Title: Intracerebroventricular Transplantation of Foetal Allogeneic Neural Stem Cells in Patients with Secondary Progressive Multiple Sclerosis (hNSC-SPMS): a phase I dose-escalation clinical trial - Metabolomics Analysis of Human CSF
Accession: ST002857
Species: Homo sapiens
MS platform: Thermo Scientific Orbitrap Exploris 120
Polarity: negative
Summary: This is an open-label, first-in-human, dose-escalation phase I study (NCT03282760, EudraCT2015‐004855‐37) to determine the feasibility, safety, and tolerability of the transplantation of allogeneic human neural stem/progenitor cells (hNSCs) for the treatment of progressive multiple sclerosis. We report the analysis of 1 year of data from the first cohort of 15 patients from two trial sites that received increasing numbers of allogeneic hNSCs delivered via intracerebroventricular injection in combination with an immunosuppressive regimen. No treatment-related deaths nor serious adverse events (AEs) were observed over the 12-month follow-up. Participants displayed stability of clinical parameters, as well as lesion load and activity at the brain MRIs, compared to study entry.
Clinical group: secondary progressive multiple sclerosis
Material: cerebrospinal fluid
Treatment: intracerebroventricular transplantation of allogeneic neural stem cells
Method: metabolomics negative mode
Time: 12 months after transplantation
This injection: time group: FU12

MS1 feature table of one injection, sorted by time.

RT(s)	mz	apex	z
82	83.025	4.8e5	-
82	75.009	1.9e5	-
82	96.960	1.8e5	-
83	312.823	7.0e4	-
84	115.051	1.1e5	-
84	236.992	2.8e5	-
84	184.010	7.4e4	-
85	74.025	2.0e5	-
85	222.977	8.6e4	-
86	103.040	2.3e5	-
86	96.960	1.7e5	-
87	172.994	2.2e5	-
89	172.994	2.0e5	-
89	97.041	8.6e4	-
89	68.014	1.5e5	-
90	74.025	2.3e5	-
90	155.002	1.3e5	-
90	271.940	7.1e4	-
91	103.040	2.2e5	-
91	96.960	1.6e5	-
92	103.040	2.2e5	-
93	103.040	2.2e5	-
94	93.021	1.2e5	-
94	134.895	1.1e5	-
95	174.992	2.1e5	1
95	115.040	9.9e4	-
96	170.833	1.0e5	-
96	93.021	1.2e5	-
97	115.040	1.0e5	-
98	113.036	7.4e4	-
98	103.040	2.3e5	-
98	109.041	6.8e4	-
99	75.009	1.9e5	-
100	161.046	2.3e5	-
100	91.022	1.1e5	-
101	103.040	2.2e5	-
102	93.021	1.1e5	-
102	285.026	6.7e4	-
103	115.051	1.1e5	-
104	283.029	4.8e5	-
104	365.032	6.9e4	-
104	299.006	1.6e5	-
104	317.977	1.3e5	-
104	199.007	9.4e4	-
104	269.013	2.5e5	-
104	172.994	2.5e5	1
104	134.047	2.2e5	-
104	121.030	1.0e5	-
104	316.979	1.0e5	-
104	303.961	7.4e4	-
105	254.997	8.6e4	-
105	109.041	7.7e4	-
105	359.015	1.1e5	-
105	344.999	7.5e4	-
105	247.119	1.6e5	-
105	241.083	1.2e5	-
105	188.013	8.8e4	-
105	284.991	8.6e4	-
105	171.103	2.0e5	-
105	252.122	1.3e5	-
105	312.130	8.3e4	-
105	238.106	7.3e4	-
106	202.987	7.8e5	-
106	177.968	3.1e5	-
106	158.939	1.1e5	-
106	151.043	1.5e5	1
106	375.166	8.6e4	-
106	271.070	6.7e4	-
106	221.958	2.8e5	-
106	85.030	2.1e5	-
106	212.002	1.2e5	-
106	238.969	1.2e5	-
107	126.905	1.7e5	-
107	106.041	1.2e5	-
107	177.041	7.2e4	-
107	157.087	4.5e5	1
107	261.134	2.8e5	-
107	188.972	1.3e5	-
107	163.840	1.3e5	-
107	165.837	1.2e5	-
107	143.071	9.8e4	-
107	185.028	8.1e4	-
107	261.061	8.0e4	-
107	227.041	1.6e5	-
107	360.239	9.9e4	-
107	171.048	9.5e4	-
107	180.055	8.7e4	-
107	541.266	7.7e4	-
107	151.040	7.4e4	-
107	207.012	1.8e5	-
107	169.017	1.2e5	-
107	182.010	7.7e4	-
108	168.989	8.2e5	-
108	183.005	7.1e5	-
108	212.979	4.3e5	-
108	178.067	3.1e5	-
108	149.010	2.6e5	-
108	168.020	1.7e5	-
108	169.087	1.2e5	-
108	203.002	1.1e5	-
108	213.015	9.9e4	-
108	222.956	6.6e4	-
108	183.103	4.3e5	1
108	159.103	4.3e5	-
108	241.996	4.0e5	-
108	185.075	2.7e5	-
108	215.129	2.2e5	-
108	165.056	1.3e5	-
108	174.955	1.2e5	-
108	287.150	1.1e5	-
108	221.082	1.3e6	-
108	275.150	9.1e4	-
108	203.129	8.4e4	-
108	214.145	5.9e5	-
108	192.083	2.3e5	-
108	162.020	1.4e5	-
108	257.139	1.1e5	-
109	205.072	1.8e5	-
109	417.213	1.4e5	-
109	239.129	1.3e5	-
109	263.060	1.0e5	-
109	199.090	9.6e4	-
109	213.113	8.7e4	-
109	283.155	7.0e4	-
109	236.096	6.2e5	-
109	148.040	4.7e5	1
109	239.092	4.0e5	-
109	213.023	3.9e5	-
109	115.076	3.6e5	-
109	301.166	3.6e5	-
109	245.139	2.4e5	-
109	242.070	7.5e4	-
109	253.145	8.6e5	1
109	229.145	5.8e5	-
109	149.061	4.5e5	-
109	173.118	4.2e5	1
109	278.995	4.2e5	-
109	226.007	2.5e5	-
109	359.171	2.0e5	-
109	269.140	1.4e5	-
109	289.166	1.3e5	-
109	113.024	8.6e4	-
109	192.067	7.7e4	-
109	299.186	7.5e4	-
110	431.229	6.5e5	-
110	497.167	4.0e5	-
110	103.040	3.8e5	-
110	249.078	3.7e5	-
110	180.056	3.5e5	-
110	241.145	2.1e5	-
110	153.103	1.7e5	-
110	215.033	1.1e5	-
110	235.101	9.8e4	-
110	207.051	9.7e4	-
110	197.118	8.1e4	-
110	228.161	1.3e6	-
110	255.088	6.5e5	2
110	162.046	3.8e5	-
110	207.103	1.1e5	-
110	157.069	1.1e5	-
110	127.040	7.5e4	-
110	279.127	6.7e4	-
110	313.166	6.7e4	-
110	315.181	1.4e6	1
110	185.082	1.7e5	-
110	91.022	1.7e5	-
110	303.145	1.3e5	-
110	219.088	1.2e5	-
110	301.006	9.4e4	-
110	199.098	8.1e4	-
110	277.075	6.8e4	-
110	239.023	6.6e4	-
110	213.026	1.3e6	-
110	167.020	1.2e6	-
110	230.140	7.6e5	-
110	285.134	7.6e5	1
110	228.041	4.7e5	-
110	115.040	1.7e5	-
110	197.082	1.6e5	-
110	214.025	1.3e5	-
110	209.082	1.2e5	-
110	93.001	9.8e4	-
111	243.160	1.2e6	1
111	175.080	1.5e5	-
111	237.044	1.3e5	-
111	211.061	1.2e5	-
111	87.045	9.3e4	-
111	363.060	7.6e4	-
111	343.125	6.8e4	-
111	225.124	3.4e5	-
111	249.153	1.8e5	-
111	301.041	1.8e5	-
111	87.009	1.3e5	-
111	163.076	7.8e4	-
111	82.954	6.7e4	-
111	300.043	2.9e5	1
111	223.101	8.2e4	-
111	177.095	8.0e4	-
111	201.113	1.7e5	-
111	211.134	1.2e5	-
111	377.076	8.7e4	-
111	303.181	8.1e4	-
112	185.118	9.4e5	1
112	301.096	6.5e5	-
112	175.062	5.8e5	-
112	286.083	5.1e5	1
112	353.032	2.2e5	-
112	162.020	2.2e5	-
112	377.022	1.9e5	-
112	297.134	1.3e5	-
112	355.018	1.1e5	-
112	278.055	1.0e5	-
112	267.160	9.7e4	-
112	343.140	7.5e4	-
112	329.109	7.1e4	-
112	129.976	7.0e4	-
112	188.137	7.0e4	-
112	367.032	6.8e4	-
112	300.098	8.6e5	1
112	221.067	8.3e5	-
112	302.073	3.1e5	-
112	507.122	1.7e5	-
112	356.016	1.2e5	-
112	153.056	1.2e5	-
112	357.155	1.1e5	-
112	381.047	1.1e5	-
112	291.145	8.5e4	-
112	149.010	4.0e5	-
112	136.863	1.2e5	-
112	300.048	1.2e5	-
112	160.038	1.2e5	-
112	279.048	9.6e4	-
112	122.025	7.2e4	-
112	249.116	6.7e4	-
112	199.134	3.0e5	1
112	321.081	2.7e5	-
112	201.150	2.6e5	-
112	278.051	1.3e5	-
112	444.142	1.1e5	-
112	355.029	1.1e5	-
112	141.092	1.0e5	-
112	259.155	7.4e4	-
112	257.176	7.2e4	-
113	121.030	6.3e5	-
113	482.261	1.9e5	-
113	324.179	1.8e5	-
113	281.088	1.5e5	-
113	237.117	1.2e5	-
113	327.164	1.1e5	-
113	264.158	1.0e5	-
113	223.020	9.3e4	-
113	139.076	7.2e4	-
113	113.061	7.1e4	-
113	307.104	1.4e6	-
113	129.092	7.9e5	-
113	225.008	7.0e5	-
113	297.075	5.6e5	-
113	276.054	4.0e5	-
113	262.098	3.3e5	-
113	339.003	2.9e5	1
113	267.073	1.9e5	-
113	310.164	1.7e5	-
113	345.050	1.6e5	-
113	185.100	1.2e5	-
113	587.307	1.3e5	-
113	209.155	1.2e5	-
113	259.083	1.0e5	-
113	445.138	1.0e5	-
113	222.070	7.2e4	-
113	99.045	7.2e4	-
113	329.233	7.1e4	-
114	253.144	3.7e5	-
114	187.134	3.0e5	-
114	225.150	2.8e5	-
114	320.190	2.2e5	-
114	338.060	1.5e5	-
114	233.046	7.5e4	-
114	162.020	1.8e5	-
114	255.160	1.1e5	-
114	275.114	9.5e4	-
114	136.017	2.7e5	-
114	243.160	2.7e5	-
114	194.906	1.9e5	-
114	222.067	9.2e4	-
114	317.161	7.4e4	-
114	218.082	3.2e5	-
114	283.104	2.9e5	-
114	267.124	2.1e5	-
114	116.972	1.5e5	-
114	181.135	7.0e4	-
114	135.043	6.9e4	-
115	135.045	3.9e5	-
115	182.989	3.6e5	-
115	102.957	1.9e5	-
115	391.314	1.1e5	-
115	127.001	1.4e6	1
115	279.013	1.1e6	-
115	301.006	9.9e5	-
115	226.025	7.8e5	-
115	305.031	6.6e5	-
115	373.045	4.0e5	-
115	288.044	3.5e5	-
115	278.015	3.2e5	-
115	289.041	2.1e5	-
115	280.012	1.5e5	-
115	298.047	1.2e5	-
115	290.197	9.9e4	-
115	305.161	9.3e4	-
115	315.145	9.3e4	-
115	361.062	7.2e4	-
115	521.137	2.8e5	-
115	258.171	1.9e5	-
115	375.025	1.8e5	-
115	101.061	1.3e5	-
115	167.020	1.3e5	-
115	112.988	1.3e5	-
115	281.010	1.2e5	-
115	357.014	9.5e4	-
115	187.098	9.0e4	-
115	317.197	8.6e4	-
115	142.975	7.4e4	-
115	91.022	5.1e5	-
115	309.138	4.4e5	-
115	212.046	4.2e5	-
115	213.043	3.4e5	-
115	355.011	2.4e5	-
115	329.197	2.4e5	-
115	313.114	2.4e5	-
115	74.991	2.1e5	-
115	169.034	1.8e5	-
115	367.014	9.5e4	-
115	104.954	7.7e4	-
115	209.118	7.0e4	-
116	307.159	1.4e6	-
116	353.014	5.5e5	-
116	101.024	3.6e5	-
116	136.863	3.4e5	-
116	156.991	2.9e5	-
116	235.119	1.8e5	-
116	309.153	1.7e5	-
116	641.091	1.2e5	-
116	124.040	9.9e4	-
116	209.004	9.1e4	-
116	281.139	7.3e4	-
116	262.098	7.4e5	-
116	237.062	4.2e5	-
116	193.087	1.3e5	-
116	309.101	1.1e5	-
116	118.933	7.7e4	-
116	594.123	7.3e4	-
116	337.018	7.1e4	-
116	300.026	9.0e5	-
116	301.006	8.4e5	-
116	181.036	6.0e5	-
116	601.323	4.6e5	1
116	227.041	3.2e5	-
116	347.151	3.1e5	-
116	177.041	2.1e5	-
116	169.087	2.0e5	-
116	375.166	1.9e5	-
116	365.140	1.5e5	-
116	74.990	1.2e5	-
116	317.037	1.1e5	-
116	358.993	1.0e5	-
116	403.306	9.1e4	-
116	181.087	8.2e4	-
116	163.840	7.7e4	-
116	111.045	6.7e4	-
117	279.013	8.9e5	-
117	291.016	8.7e5	-
117	226.007	6.6e5	-
117	447.064	5.2e5	-
117	78.919	4.2e5	-
117	144.045	3.6e5	-
117	227.022	3.4e5	-
117	269.034	2.7e5	-
117	462.116	2.3e5	-
117	259.083	1.8e5	-
117	271.155	1.8e5	-
117	302.005	1.7e5	-
117	261.985	1.2e5	-
117	238.098	1.1e5	-
117	304.035	7.7e4	-
117	359.065	5.7e5	1
117	212.835	3.2e5	-
117	253.093	2.4e5	-
117	359.187	1.5e5	-
117	167.837	1.5e5	-
117	273.075	1.2e5	-
117	215.033	1.1e5	-
117	143.021	8.2e4	-
117	167.071	7.2e4	-
117	202.026	6.7e4	-
117	207.106	1.0e6	1
117	143.108	6.5e5	-
117	168.030	4.1e5	-
117	146.966	2.0e5	-
117	160.936	1.5e5	-
117	335.021	8.4e4	-
117	375.275	8.4e4	-
